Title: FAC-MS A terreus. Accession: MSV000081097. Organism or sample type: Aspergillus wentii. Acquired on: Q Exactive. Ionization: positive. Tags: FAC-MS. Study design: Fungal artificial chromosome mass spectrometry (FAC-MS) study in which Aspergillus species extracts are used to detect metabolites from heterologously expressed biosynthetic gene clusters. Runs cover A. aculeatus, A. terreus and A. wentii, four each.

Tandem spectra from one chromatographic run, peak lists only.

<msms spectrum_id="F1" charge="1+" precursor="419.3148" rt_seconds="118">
<mz>149.0230 71.0861 57.0706 85.1016 214.9172 232.9276 150.0267</mz>
<intensity>999 388 184 181 178 135 47</intensity>
</msms>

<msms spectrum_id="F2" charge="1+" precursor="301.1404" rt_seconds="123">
<mz>269.0437 237.9076 218.9100 283.0593 219.8973 236.9401 236.9208 254.9512 301.1403 270.0474 84.9601 283.1686 190.9150 214.9172 284.0627 208.9256 254.9306 95.0859 231.1010 172.9519 232.9268 195.9584</mz>
<intensity>999 518 481 443 415 361 336 201 196 160 155 110 104 81 67 66 62 60 53 52 51 50</intensity>
</msms>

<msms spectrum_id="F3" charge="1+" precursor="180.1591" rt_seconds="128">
<mz>56.9655 97.9915 116.0018 111.9683 116.9858 105.0336 84.9601 98.9756 89.0600 139.9628 121.1010</mz>
<intensity>999 747 140 104 67 64 61 44 41 38 32</intensity>
</msms>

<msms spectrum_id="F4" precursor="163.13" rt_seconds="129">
<mz>100.0245 82.0142 105.0336 89.0600 123.0402 84.9601 57.0706 121.9578 118.0349 145.0645 119.0540 83.0859 145.0168 107.0704 106.0370 145.0342 139.9817 121.0646</mz>
<intensity>999 643 497 223 95 89 82 70 67 65 50 40 39 38 37 35 35 34</intensity>
</msms>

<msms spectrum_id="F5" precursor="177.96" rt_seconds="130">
<mz>149.0229 150.0263 128.9506 135.9450 154.9412 96.9612 84.9601 59.0498</mz>
<intensity>999 126 102 51 40 38 36 32</intensity>
</msms>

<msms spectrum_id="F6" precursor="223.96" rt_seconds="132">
<mz>149.0230 142.9761 150.0263 177.0542 141.9583 113.9637 119.9604 101.9500 160.9866 137.9707 154.9413 172.9519</mz>
<intensity>999 121 121 116 115 111 107 103 68 64 44 33</intensity>
</msms>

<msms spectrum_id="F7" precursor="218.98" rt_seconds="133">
<mz>154.9413 172.9519 136.9308 191.0586 190.9623 177.9572 147.0325 173.0481 195.9675 163.9465</mz>
<intensity>999 823 250 125 76 69 54 51 49 41</intensity>
</msms>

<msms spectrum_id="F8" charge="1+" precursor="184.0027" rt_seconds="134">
<mz>84.9601 125.9861 113.9637 102.9704 143.9965 141.9583 120.9808 98.9844 119.9604 101.9501 117.9797</mz>
<intensity>999 415 351 287 116 106 63 49 45 35 31</intensity>
</msms>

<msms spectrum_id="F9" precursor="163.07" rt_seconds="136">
<mz>100.0246 82.0143 105.0337 84.9601 89.0601 102.9705 57.0706 123.0403 118.0350 121.9578 125.9861 145.0646 83.0860 119.0541 139.9818 145.0343 107.0704 145.0170 121.0648 117.0699</mz>
<intensity>999 646 539 389 252 105 95 85 76 70 65 63 47 45 41 41 41 32 31 30</intensity>
</msms>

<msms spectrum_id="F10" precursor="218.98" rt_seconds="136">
<mz>154.9412 172.9518 136.9308 191.0585 190.9622 177.9572 147.0325 195.9675 173.0480 163.9465</mz>
<intensity>999 836 239 121 82 72 54 51 47 39</intensity>
</msms>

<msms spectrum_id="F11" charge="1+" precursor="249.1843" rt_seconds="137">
<mz>161.0957 184.9692 118.0777 150.0672 160.1243 162.0991 179.9902 202.9797 166.9588 176.1192 84.9601 133.1009 231.1010 185.9698 156.9744 208.9544 203.1060 145.0170 163.0275</mz>
<intensity>999 371 218 130 110 96 91 85 76 70 60 49 44 40 39 35 35 32 31</intensity>
</msms>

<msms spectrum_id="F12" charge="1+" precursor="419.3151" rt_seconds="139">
<mz>149.0230 71.0861 85.1016 57.0706 214.9170 232.9275 150.0263</mz>
<intensity>999 386 222 188 141 91 70</intensity>
</msms>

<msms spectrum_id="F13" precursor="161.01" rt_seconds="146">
<mz>84.9601 102.9704 125.9861 113.9637 133.0645 120.9807 143.9964 117.0698 119.9604 119.0015 100.9912 101.9500 56.9655 137.9707 119.9876</mz>
<intensity>999 289 215 107 106 64 59 48 47 46 40 39 39 34 30</intensity>
</msms>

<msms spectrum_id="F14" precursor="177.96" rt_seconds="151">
<mz>149.0230 150.0263 128.9506 135.9451 59.0498 154.9413</mz>
<intensity>999 123 102 50 35 31</intensity>
</msms>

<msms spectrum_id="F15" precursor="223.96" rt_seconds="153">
<mz>149.0231 177.0543 150.0264 141.9583 113.9637 142.9762 101.9501 119.9604 160.9866 154.9413 172.9520 137.9707</mz>
<intensity>999 116 112 90 85 80 75 72 47 42 41 41</intensity>
</msms>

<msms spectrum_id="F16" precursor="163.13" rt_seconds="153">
<mz>100.0245 82.0142 105.0336 89.0600 123.0402 57.0706 118.0348 119.0540 145.0645 121.9577 84.9601 107.0704 83.0859 139.9817 145.0169</mz>
<intensity>999 642 475 217 92 91 69 58 56 54 53 40 36 34 30</intensity>
</msms>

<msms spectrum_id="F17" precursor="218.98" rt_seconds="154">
<mz>154.9411 172.9517 136.9307 191.0585 190.9620 177.9571 195.9673 147.0324 163.9464 173.0480</mz>
<intensity>999 868 241 124 89 70 56 53 49 48</intensity>
</msms>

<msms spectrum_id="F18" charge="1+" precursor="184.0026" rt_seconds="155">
<mz>84.9601 125.9861 113.9637 102.9705 143.9965 141.9583 120.9808 98.9844 119.9604 117.9797</mz>
<intensity>999 400 348 280 123 100 66 45 41 31</intensity>
</msms>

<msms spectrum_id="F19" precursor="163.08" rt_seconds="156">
<mz>100.0246 82.0142 105.0337 84.9601 89.0601 57.0706 102.9705 123.0403 118.0349 125.9861 121.9578 145.0645 83.0859 121.0648 139.9818 107.0705 119.0541 145.0169 117.0699</mz>
<intensity>999 629 577 367 265 99 96 82 66 62 60 58 46 45 44 44 41 33 32</intensity>
</msms>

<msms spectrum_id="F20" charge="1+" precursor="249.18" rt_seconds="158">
<mz>161.0956 184.9691 118.0776 150.0671 179.9901 162.0989 160.1242 202.9795 176.1191 84.9601 166.9586 231.1006 133.1009 203.1059 185.9699 163.0273 156.9744 145.0169</mz>
<intensity>999 394 219 141 99 99 98 82 70 64 62 61 46 40 34 33 33 31</intensity>
</msms>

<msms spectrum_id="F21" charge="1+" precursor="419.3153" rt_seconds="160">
<mz>149.0231 71.0861 85.1016 57.0706 214.9174 232.9277 150.0264</mz>
<intensity>999 358 194 174 89 61 57</intensity>
</msms>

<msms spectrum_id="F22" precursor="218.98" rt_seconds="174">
<mz>154.9412 172.9518 136.9308 191.0585 190.9623 177.9570 147.0325 173.0480 195.9677 163.9465</mz>
<intensity>999 861 224 123 90 62 59 46 46 44</intensity>
</msms>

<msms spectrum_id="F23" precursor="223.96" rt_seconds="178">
<mz>149.0230 150.0263 177.0542 113.9637 141.9583 142.9761 119.9603 101.9500 160.9865 137.9706 154.9412 172.9518</mz>
<intensity>999 127 126 99 96 72 71 58 45 45 39 32</intensity>
</msms>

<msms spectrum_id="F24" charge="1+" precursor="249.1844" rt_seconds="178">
<mz>161.0956 184.9691 118.0776 150.0671 179.9902 162.0989 202.9796 160.1242 176.1192 166.9586 84.9601 231.1008 133.1010 156.9743 185.9699 249.1841 203.1060 145.0168</mz>
<intensity>999 381 222 120 110 103 94 93 75 74 59 50 44 43 42 36 34 32</intensity>
</msms>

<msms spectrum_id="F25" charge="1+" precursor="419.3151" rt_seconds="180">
<mz>149.0229 71.0861 57.0706 85.1015 214.9169 232.9273 150.0263</mz>
<intensity>999 357 195 185 71 65 60</intensity>
</msms>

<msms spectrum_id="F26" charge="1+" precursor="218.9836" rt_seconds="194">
<mz>154.9413 172.9518 136.9308 191.0586 190.9622 177.9571 195.9677 147.0325 173.0482 163.9465</mz>
<intensity>999 861 249 112 84 69 48 48 47 38</intensity>
</msms>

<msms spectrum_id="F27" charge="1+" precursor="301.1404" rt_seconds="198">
<mz>269.0437 236.9405 283.0594 237.9075 301.1404 254.9523 219.8971 218.9097 156.9744 236.9203 195.9583 254.9409 172.9423 236.9306 270.0468 177.9476 284.0630 237.9412 84.9600 179.9902 283.1689 218.9300</mz>
<intensity>999 517 378 295 253 245 228 210 197 143 130 123 123 121 115 95 89 89 88 78 75 65</intensity>
</msms>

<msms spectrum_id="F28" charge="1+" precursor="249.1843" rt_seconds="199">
<mz>161.0956 184.9691 118.0776 150.0671 160.1242 162.0990 179.9902 202.9796 166.9586 176.1191 231.1010 185.9699 249.1841 133.1010 156.9744 203.1061 84.9601 189.0901</mz>
<intensity>999 397 221 138 104 104 104 96 76 69 55 46 41 40 40 38 36 34</intensity>
</msms>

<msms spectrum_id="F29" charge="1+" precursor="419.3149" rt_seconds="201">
<mz>149.0230 71.0861 85.1016 57.0706 150.0264 214.9173</mz>
<intensity>999 367 170 155 73 37</intensity>
</msms>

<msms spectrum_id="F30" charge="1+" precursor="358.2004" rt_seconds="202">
<mz>91.0546 149.0231 115.0390 341.0924 87.0445 236.9405 254.9513 250.1877 196.9521 71.0862 162.0990 342.0952 230.8897 249.1843 214.9173 161.0959 57.0706 177.0905 92.0579 252.9078 69.0705 248.8997</mz>
<intensity>999 692 443 336 317 190 141 140 97 94 77 75 74 71 71 70 68 67 41 40 38 37</intensity>
</msms>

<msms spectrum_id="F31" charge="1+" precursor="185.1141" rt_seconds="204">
<mz>84.9601 125.9861 102.9704 185.1144 143.9965 120.9807 107.0857 117.9797 149.1321 121.1011 69.0704 83.0859</mz>
<intensity>999 336 281 159 105 62 46 44 41 39 33 30</intensity>
</msms>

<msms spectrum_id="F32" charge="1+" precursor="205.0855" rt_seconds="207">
<mz>149.0230 163.9399 164.9201 90.9770 164.9297 57.0706 150.0264 186.9115 128.9506 87.0445</mz>
<intensity>999 131 115 106 74 72 66 58 47 34</intensity>
</msms>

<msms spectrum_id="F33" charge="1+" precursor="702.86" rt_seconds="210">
<mz>226.9510 158.9638 90.9770</mz>
<intensity>999 584 469</intensity>
</msms>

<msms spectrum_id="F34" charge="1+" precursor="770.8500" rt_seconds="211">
<mz>226.9509 158.9637 90.9770</mz>
<intensity>999 509 345</intensity>
</msms>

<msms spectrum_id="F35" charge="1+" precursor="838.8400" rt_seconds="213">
<mz>226.9509 158.9637 90.9770 362.9250</mz>
<intensity>999 464 255 36</intensity>
</msms>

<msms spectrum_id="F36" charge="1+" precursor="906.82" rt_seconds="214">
<mz>226.9508 158.9636 90.9769 362.9246</mz>
<intensity>999 397 216 67</intensity>
</msms>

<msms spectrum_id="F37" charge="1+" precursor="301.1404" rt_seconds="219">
<mz>301.1401 186.9115 164.9200 164.9295 245.0778 269.0434 254.8991 283.0599 232.9073 204.9224 96.9221</mz>
<intensity>999 741 678 333 123 86 77 35 30 28 28</intensity>
</msms>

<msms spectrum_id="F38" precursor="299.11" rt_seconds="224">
<mz>299.1089 211.0571 271.0779 225.0726 212.0607 179.0306 272.0815</mz>
<intensity>999 119 82 53 11 10 9</intensity>
</msms>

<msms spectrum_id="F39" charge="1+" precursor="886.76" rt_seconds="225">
<mz>122.9244 242.9248 258.8986 190.9114 174.9375 226.9508 106.9507 274.8724 158.9637 90.9769 206.8853 378.8988 124.9224</mz>
<intensity>999 660 567 310 271 205 164 99 97 81 41 35 34</intensity>
</msms>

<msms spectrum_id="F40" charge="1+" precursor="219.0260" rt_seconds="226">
<mz>146.0686 133.0370 82.9454 176.1154 179.0672 179.1033 90.9769 90.0549 177.0880 219.0261 148.8651 175.0627 161.1492 154.9419 72.9445 117.0422 113.9750 74.9272 119.1510 57.0705 110.0048 201.1267</mz>
<intensity>999 903 413 198 187 170 165 156 154 140 129 127 124 122 117 110 110 109 102 98 95 95</intensity>
</msms>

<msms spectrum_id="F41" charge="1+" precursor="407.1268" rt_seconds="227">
<mz>407.1263 143.0311 228.0471 240.9539 202.0680 90.9770 287.0840 104.9924 245.0737 172.9668 241.9554 158.9637 135.0026 144.0345 229.0505 227.0496</mz>
<intensity>999 602 298 196 185 112 85 63 47 36 31 31 22 21 19 19</intensity>
</msms>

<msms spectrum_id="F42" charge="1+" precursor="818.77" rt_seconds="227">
<mz>122.9244 242.9249 258.8987 190.9115 174.9376 226.9509 106.9507 158.9637 90.9770 274.8725 206.8855</mz>
<intensity>999 508 391 279 214 170 146 110 89 83 31</intensity>
</msms>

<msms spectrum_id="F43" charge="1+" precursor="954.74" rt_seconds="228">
<mz>122.9244 242.9248 258.8987 190.9114 174.9375 226.9509 106.9507 158.9637 274.8725 90.9770 378.8989 362.9250 394.8727 124.9224 446.8858 206.8854</mz>
<intensity>999 922 694 320 316 314 205 122 117 116 88 45 45 39 35 34</intensity>
</msms>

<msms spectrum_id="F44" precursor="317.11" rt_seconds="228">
<mz>180.8940 180.9034 202.8853 120.9661 165.0005 317.1062 257.0736 186.9117 190.0971 220.8956 238.1178 150.9848 164.9296 270.8728</mz>
<intensity>999 653 537 113 112 104 55 55 49 46 40 35 34 34</intensity>
</msms>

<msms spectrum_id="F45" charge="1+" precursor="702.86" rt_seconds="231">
<mz>226.9507 158.9636 90.9769</mz>
<intensity>999 565 443</intensity>
</msms>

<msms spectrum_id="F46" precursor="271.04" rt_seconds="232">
<mz>104.9924 116.9922 203.0520 135.0025 90.9769 165.0130</mz>
<intensity>999 295 238 99 57 53</intensity>
</msms>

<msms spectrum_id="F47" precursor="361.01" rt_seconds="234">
<mz>104.9924 116.9922 172.9792 240.9662 62.9823 90.9769 180.9033</mz>
<intensity>999 159 108 82 44 44 37</intensity>
</msms>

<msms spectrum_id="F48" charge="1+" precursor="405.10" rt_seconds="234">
<mz>104.9924 116.9922 135.0025 165.0129 225.0338 165.0007 62.9824</mz>
<intensity>999 370 164 98 62 60 31</intensity>
</msms>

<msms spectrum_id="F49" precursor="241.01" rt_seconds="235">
<mz>120.9661 104.9924 144.9868 156.9868 132.9659 205.0077 78.9561 62.9823 223.0182 191.0382 200.0436 150.9763</mz>
<intensity>999 412 319 78 76 69 68 58 56 39 32 31</intensity>
</msms>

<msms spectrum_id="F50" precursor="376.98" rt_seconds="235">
<mz>120.9661 241.0287 104.9924 144.9868 223.0182 132.9659 78.9561 205.0077 214.1655 263.0106 90.9769 188.9531 340.1964 156.9868 256.9402 150.9763 196.8771 116.9922 142.9688</mz>
<intensity>999 243 230 168 86 78 77 68 68 64 51 49 46 44 44 40 34 33 33</intensity>
</msms>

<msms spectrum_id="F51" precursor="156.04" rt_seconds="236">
<mz>156.0417 74.0969 112.0523 130.0626</mz>
<intensity>999 168 26 17</intensity>
</msms>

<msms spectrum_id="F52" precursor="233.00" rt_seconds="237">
<mz>104.9924 164.9296 96.9220</mz>
<intensity>999 914 50</intensity>
</msms>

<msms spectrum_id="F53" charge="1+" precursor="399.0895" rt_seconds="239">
<mz>219.0469 219.0261 263.0107 158.9961 180.9033 203.0521 142.9689 220.0505 236.1476 308.1684</mz>
<intensity>999 490 205 125 117 82 77 52 51 31</intensity>
</msms>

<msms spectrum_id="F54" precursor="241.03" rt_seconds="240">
<mz>120.9661 144.9868 104.9924 156.9868 132.9659 205.0078 223.0182 78.9561 62.9823 241.0288 120.9869 200.0436 191.0383</mz>
<intensity>999 368 329 88 79 78 68 65 63 56 47 34 31</intensity>
</msms>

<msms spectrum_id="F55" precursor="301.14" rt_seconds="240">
<mz>186.9114 301.1401 104.9924 164.9296 180.9034 164.9201 96.9220 245.0776 254.8985 203.0520 140.0677 204.9220 172.9793 80.9483</mz>
<intensity>999 813 564 438 208 173 156 118 97 77 66 55 37 37</intensity>
</msms>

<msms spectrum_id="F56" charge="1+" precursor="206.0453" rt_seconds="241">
<mz>206.0452 146.9719 86.0968 104.9924 147.0025</mz>
<intensity>999 191 129 44 19</intensity>
</msms>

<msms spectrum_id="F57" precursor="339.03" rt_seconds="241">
<mz>203.0521 104.9924 90.9770 172.9794 158.9216 202.8855 204.0555 116.9923 158.9637</mz>
<intensity>999 816 542 166 147 83 63 43 35</intensity>
</msms>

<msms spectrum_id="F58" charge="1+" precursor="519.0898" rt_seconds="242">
<mz>203.0521 104.9925 90.9770 172.9794 158.9637 116.9923 204.0555</mz>
<intensity>999 687 362 282 86 50 49</intensity>
</msms>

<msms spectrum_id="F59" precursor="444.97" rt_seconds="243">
<mz>158.9961 120.9662 196.8773 241.0289 263.0108 104.9925 219.0171 256.9406 144.9806 205.0010 144.9869 177.0067 265.0225 180.9035 223.0190 330.9977 98.9756 188.9532 142.9689 78.9562 82.9453 90.9770</mz>
<intensity>999 598 492 490 326 284 267 169 142 123 121 117 109 93 92 90 90 74 70 54 53 53</intensity>
</msms>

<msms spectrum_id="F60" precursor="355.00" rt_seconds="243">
<mz>175.0573 120.9661 203.0521 219.0260 218.8593 288.0923 202.8854 188.9532 106.9507 192.0239 90.9770 107.9669 176.0606 174.8955 82.9453 188.9441</mz>
<intensity>999 180 125 97 64 58 55 51 48 41 40 39 38 35 35 30</intensity>
</msms>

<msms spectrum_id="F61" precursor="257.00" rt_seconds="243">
<mz>140.0679 136.9399 160.9608 120.9663 123.0552 124.0586 148.9399 124.0392 257.0030</mz>
<intensity>999 141 112 47 42 41 35 34 30</intensity>
</msms>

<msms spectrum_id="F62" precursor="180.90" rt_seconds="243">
<mz>140.0679 180.9035 120.9662 85.0288 74.0970 127.0389 112.8958 69.0341 98.9756 97.0287 116.9859</mz>
<intensity>999 486 141 138 99 97 81 67 57 48 39</intensity>
</msms>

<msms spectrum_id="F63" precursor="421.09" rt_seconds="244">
<mz>241.0287 144.9868 120.9661 223.0182 205.0078 156.9868 132.9659 150.9764 80.9483 90.9769 242.0321 104.9924 62.9823 180.9868 120.9870</mz>
<intensity>999 613 561 323 281 158 117 98 60 58 55 44 38 38 30</intensity>
</msms>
